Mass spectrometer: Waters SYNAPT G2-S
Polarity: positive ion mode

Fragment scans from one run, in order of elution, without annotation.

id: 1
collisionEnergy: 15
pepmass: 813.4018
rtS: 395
masses: [110.0721, 184.0727, 203.1186, 589.2819, 695.6757, 702.1545, 702.3332, 712.1362, 723.5673, 752.2625, 753.6260, 754.7097, 760.3810, 760.8662, 774.8146, 784.0671, 785.2060, 787.3842]
heights: [83, 999, 65, 60, 60, 66, 71, 58, 82, 64, 71, 115, 89, 116, 93, 72, 120, 163]

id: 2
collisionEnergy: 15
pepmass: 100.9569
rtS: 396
masses: [69.6535]
heights: [999]

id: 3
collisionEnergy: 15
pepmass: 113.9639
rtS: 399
masses: [51.9298, 53.0767, 60.8934, 70.0506, 72.0309, 73.0077, 74.1061, 79.1080, 80.9989, 91.0753, 91.9975, 94.0584, 98.1108, 100.8874, 100.8923, 100.9597, 103.9716, 108.1453]
heights: [281, 999, 184, 217, 381, 394, 712, 254, 307, 291, 404, 284, 174, 168, 300, 408, 230, 374]

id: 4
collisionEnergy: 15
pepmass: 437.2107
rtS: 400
masses: [136.0101, 136.9281, 137.0570, 145.0495, 162.9457, 170.9919, 171.1890, 256.0117, 299.0837, 314.8312, 336.3526, 336.8021, 358.1553, 358.7753, 358.8351, 373.9485, 398.1903, 434.7505]
heights: [162, 162, 170, 153, 166, 166, 842, 149, 310, 213, 910, 215, 285, 187, 200, 999, 174, 174]

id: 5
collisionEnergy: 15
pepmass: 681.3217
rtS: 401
masses: [226.1213, 279.7334, 305.0050, 305.7561, 311.1350, 383.0469, 411.1964, 437.2267, 464.4293, 469.2700, 476.9266, 480.8937, 493.2682, 534.7025, 552.2097, 588.7169, 599.9548, 623.1700]
heights: [135, 999, 142, 113, 115, 90, 97, 149, 86, 95, 92, 124, 135, 95, 117, 151, 104, 124]

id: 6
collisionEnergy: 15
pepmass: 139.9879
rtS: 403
masses: [51.0058, 51.0466, 52.9058, 55.0500, 56.0534, 57.9002, 59.9757, 68.9370, 69.9809, 71.0173, 75.0727, 76.0112, 78.1100, 82.0317, 82.0883, 101.9977, 108.9862, 126.8316]
heights: [845, 222, 228, 277, 280, 198, 999, 352, 246, 266, 168, 607, 286, 160, 426, 254, 162, 188]

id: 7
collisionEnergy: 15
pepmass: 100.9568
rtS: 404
masses: [76.0721]
heights: [999]

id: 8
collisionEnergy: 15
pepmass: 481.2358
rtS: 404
masses: [101.0953, 126.0567, 128.0639, 141.0510, 181.0766, 184.0869, 191.1158, 192.9405, 202.1128, 216.1247, 242.9092, 325.7121, 338.3288, 339.8026, 353.7679, 428.2255, 464.2730, 481.2412]
heights: [512, 833, 410, 525, 563, 423, 410, 500, 448, 500, 628, 999, 615, 768, 448, 640, 500, 986]

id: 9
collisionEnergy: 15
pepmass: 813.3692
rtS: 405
masses: [86.0972, 124.9999, 179.0262, 184.0731, 185.0784, 412.1219, 453.2672, 455.7593, 545.2510, 547.0948, 649.3132, 694.9016, 715.8675, 724.1666, 758.9654, 787.5406, 792.5375, 811.7146]
heights: [69, 79, 76, 999, 113, 42, 52, 38, 39, 47, 46, 101, 76, 36, 57, 43, 157, 72]

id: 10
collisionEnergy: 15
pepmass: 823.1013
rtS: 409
masses: [376.1673, 436.2146, 441.2471, 478.2444, 494.5117, 529.9730, 541.8058, 573.4908, 594.1556, 644.6387, 672.8235, 689.7039, 691.7018, 694.5959, 764.5959, 795.5101, 812.0753, 820.4263]
heights: [490, 454, 536, 372, 527, 999, 381, 627, 554, 345, 336, 372, 381, 363, 518, 654, 390, 390]

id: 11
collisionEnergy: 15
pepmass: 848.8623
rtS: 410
masses: [128.0862, 136.0751, 136.0882, 185.0938, 193.0999, 252.1042, 486.1888, 493.3629, 611.6273, 634.5800, 661.1337, 688.3488, 706.4426, 708.5760, 779.3708, 808.9362, 833.2837, 843.4457]
heights: [380, 544, 367, 408, 421, 510, 415, 428, 781, 598, 999, 550, 367, 469, 380, 415, 693, 455]

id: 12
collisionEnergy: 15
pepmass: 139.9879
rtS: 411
masses: [51.0535, 53.0507, 54.0730, 55.0749, 59.0894, 69.9743, 70.0158, 70.9770, 71.1027, 72.0289, 73.0098, 75.9924, 93.9334, 101.9742, 108.9937, 121.0806, 132.8842, 133.9901]
heights: [328, 541, 407, 643, 684, 458, 430, 361, 749, 370, 999, 333, 342, 490, 550, 592, 462, 453]

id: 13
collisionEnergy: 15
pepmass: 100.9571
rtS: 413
masses: [88.0194]
heights: [999]

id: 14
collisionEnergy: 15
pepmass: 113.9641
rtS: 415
masses: [52.0743, 53.9207, 54.9695, 62.0429, 69.8976, 71.9548, 75.9144, 76.9745, 76.9937, 80.0438, 84.0443, 86.0318, 90.8975, 93.9792, 99.1026, 101.0808, 107.0411, 112.0726]
heights: [71, 230, 999, 97, 140, 76, 76, 289, 73, 267, 80, 296, 137, 163, 71, 78, 192, 78]

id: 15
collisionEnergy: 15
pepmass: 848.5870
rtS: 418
masses: [84.0448, 103.0556, 120.0816, 219.1398, 246.1565, 251.1076, 378.6620, 530.8174, 578.5338, 593.7899, 629.2738, 677.8732, 713.3837, 743.3524, 753.8230, 784.3519, 805.9946, 832.3413]
heights: [537, 786, 796, 527, 833, 546, 879, 657, 490, 768, 629, 527, 481, 712, 712, 500, 999, 527]

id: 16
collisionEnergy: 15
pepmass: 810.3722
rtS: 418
masses: [86.0973, 125.0021, 184.0730, 349.2237, 376.2120, 486.2303, 508.2526, 514.2184, 587.4547, 605.5380, 664.0217, 685.3021, 704.9396, 721.1490, 742.2801, 754.3269, 770.0233, 781.3877]
heights: [50, 55, 999, 38, 44, 50, 45, 32, 63, 35, 44, 40, 35, 33, 44, 37, 38, 42]

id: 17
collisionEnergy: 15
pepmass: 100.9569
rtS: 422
masses: [55.9836, 91.2116, 91.2503]
heights: [54, 999, 35]

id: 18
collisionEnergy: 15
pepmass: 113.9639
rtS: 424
masses: [52.0938, 52.3760, 52.7142, 67.3462, 77.4027, 91.8750, 101.9556, 105.6544]
heights: [161, 40, 51, 47, 62, 999, 51, 76]

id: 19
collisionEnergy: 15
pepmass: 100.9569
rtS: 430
masses: [68.8105, 80.0978, 97.1993, 97.3244]
heights: [640, 743, 717, 999]

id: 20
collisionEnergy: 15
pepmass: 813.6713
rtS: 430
masses: [86.0972, 125.0028, 184.0733, 389.7611, 772.0002, 794.3845, 813.6738]
heights: [70, 32, 999, 53, 44, 38, 81]

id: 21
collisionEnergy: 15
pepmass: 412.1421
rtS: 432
masses: [55.9839, 67.0685, 70.9609, 73.0210, 74.0349, 76.0989, 82.0283, 87.9147, 115.0797, 124.0738, 176.8620, 228.8922, 248.1028, 249.1028, 273.9229, 319.1923, 346.7106, 368.2019]
heights: [43, 74, 95, 150, 58, 74, 220, 103, 50, 81, 44, 48, 999, 146, 46, 151, 58, 49]

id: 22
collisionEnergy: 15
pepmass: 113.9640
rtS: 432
masses: [58.0775, 82.9938, 84.8659, 105.3719]
heights: [355, 999, 621, 355]

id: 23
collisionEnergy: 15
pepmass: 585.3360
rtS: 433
masses: [102.0895, 123.1173, 159.0623, 159.0708, 176.0897, 216.1230, 216.1861, 217.1264, 243.1626, 304.1903, 324.2232, 371.2089, 371.2187, 403.7480, 422.1071, 427.6861, 473.7578, 585.3318]
heights: [61, 70, 286, 50, 48, 999, 65, 171, 43, 48, 88, 43, 106, 42, 65, 56, 45, 613]

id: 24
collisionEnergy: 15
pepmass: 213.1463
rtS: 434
masses: [60.9714, 91.0529, 96.9589, 117.0741, 119.0856, 121.0699, 133.9319, 136.0548, 144.0228, 152.0634, 157.0872, 162.0379, 174.0525, 187.1125, 189.0490, 198.0483, 198.0698, 213.1478]
heights: [333, 263, 491, 646, 999, 315, 473, 386, 333, 489, 333, 876, 596, 403, 806, 386, 561, 596]

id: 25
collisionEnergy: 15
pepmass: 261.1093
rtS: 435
masses: [54.0594, 61.0074, 72.9657, 79.9788, 80.0020, 103.0959, 118.9497, 130.0851, 130.1679, 141.8955, 142.8167, 165.0481, 171.9210, 172.1335, 218.7523, 224.2009, 245.2118, 247.1662]
heights: [305, 379, 383, 464, 393, 315, 344, 305, 269, 259, 365, 394, 276, 259, 999, 290, 298, 698]

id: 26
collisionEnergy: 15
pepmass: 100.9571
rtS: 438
masses: [100.1137]
heights: [999]

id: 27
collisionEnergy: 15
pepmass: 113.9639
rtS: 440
masses: [50.9460, 51.9302, 54.8993, 57.0079, 57.0630, 63.0772, 67.9953, 72.9109, 75.0723, 85.8938, 86.0103, 86.0458, 86.1233, 92.0668, 95.9751, 102.9815, 110.0964, 111.8544]
heights: [413, 407, 228, 542, 999, 197, 197, 892, 302, 173, 271, 222, 269, 475, 234, 290, 209, 623]

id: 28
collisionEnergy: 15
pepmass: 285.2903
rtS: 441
masses: [88.0502, 95.9237, 106.0891, 115.9656, 117.9530, 145.1026, 157.0793, 166.8747, 173.8625, 174.8621, 192.7721, 202.0060, 202.1332, 212.1421, 226.1676, 234.0178, 240.2294, 240.2405]
heights: [527, 388, 527, 348, 447, 366, 278, 566, 378, 696, 288, 378, 646, 398, 686, 417, 750, 999]

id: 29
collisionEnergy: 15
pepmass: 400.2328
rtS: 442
masses: [90.0342, 95.0882, 100.1381, 105.0329, 152.0736, 184.0726, 227.8965, 233.1064, 233.8721, 321.2086, 321.2153, 322.2113, 325.2240, 326.0869, 339.1201, 350.2826, 350.3594, 400.2323]
heights: [26, 52, 221, 52, 28, 41, 43, 36, 29, 30, 30, 30, 38, 32, 46, 520, 41, 999]

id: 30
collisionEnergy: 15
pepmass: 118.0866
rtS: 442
masses: [59.7356, 60.5130, 63.2998, 64.2750, 64.5418, 64.8882, 118.0874]
heights: [179, 282, 435, 308, 461, 218, 999]
